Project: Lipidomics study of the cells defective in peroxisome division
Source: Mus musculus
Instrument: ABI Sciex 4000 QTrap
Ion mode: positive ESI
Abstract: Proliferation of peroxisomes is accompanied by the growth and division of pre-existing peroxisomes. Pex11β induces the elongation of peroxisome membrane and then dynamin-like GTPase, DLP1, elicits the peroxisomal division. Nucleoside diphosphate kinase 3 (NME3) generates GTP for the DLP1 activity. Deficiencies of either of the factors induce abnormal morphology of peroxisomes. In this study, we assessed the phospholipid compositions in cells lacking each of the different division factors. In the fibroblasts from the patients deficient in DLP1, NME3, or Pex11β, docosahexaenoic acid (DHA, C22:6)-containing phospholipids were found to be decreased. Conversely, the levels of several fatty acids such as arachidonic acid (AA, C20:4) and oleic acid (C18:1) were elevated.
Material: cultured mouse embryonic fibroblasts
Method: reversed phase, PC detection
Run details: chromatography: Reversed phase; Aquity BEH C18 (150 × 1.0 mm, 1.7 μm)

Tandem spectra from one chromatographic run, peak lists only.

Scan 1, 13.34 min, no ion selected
strong (>30%): 510.9 511.1 412.5 483.4 510.4 512.1 616.5 877.8

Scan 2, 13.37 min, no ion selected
strong (>30%): 510.5 511.0 511.2 512.1

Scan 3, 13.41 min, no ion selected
strong (>30%): 510.8 511.0 511.6 510.3 511.8 512.1 637.6

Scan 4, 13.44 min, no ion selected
strong (>30%): 511.1 511.6 510.6 510.8 511.4 512.5 597.1 624.4 734.9

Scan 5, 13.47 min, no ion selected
strong (>30%): 510.8 511.6
medium (5-30%): 434.2 483.2 510.1 510.3 510.5 511.9 512.4 634.8

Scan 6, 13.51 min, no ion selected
strong (>30%): 510.6 510.4 510.8 511.3
medium (5-30%): 509.9 511.6 512.2 512.7 748.7 761.4 977.9

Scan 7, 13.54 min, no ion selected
strong (>30%): 510.4 511.0 510.8 511.4 536.8
medium (5-30%): 501.6 511.9 513.0

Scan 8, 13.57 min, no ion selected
strong (>30%): 510.7 511.1 510.4
medium (5-30%): 405.3 496.1 511.4 511.7 512.0 512.2 512.6

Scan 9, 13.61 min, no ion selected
strong (>30%): 510.8 510.5 511.0 511.5 510.1
medium (5-30%): 511.9 512.5 620.6

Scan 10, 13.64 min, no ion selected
strong (>30%): 511.2 510.4 510.4 510.8 511.6 512.1 547.7 626.1 636.9

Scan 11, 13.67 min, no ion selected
strong (>30%): 511.3 510.8 512.1 510.2 510.5 511.0
medium (5-30%): 492.6 511.5 512.4

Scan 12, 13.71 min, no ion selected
strong (>30%): 510.5 511.0 510.0 510.8 511.4 511.8 512.0 512.5 744.9
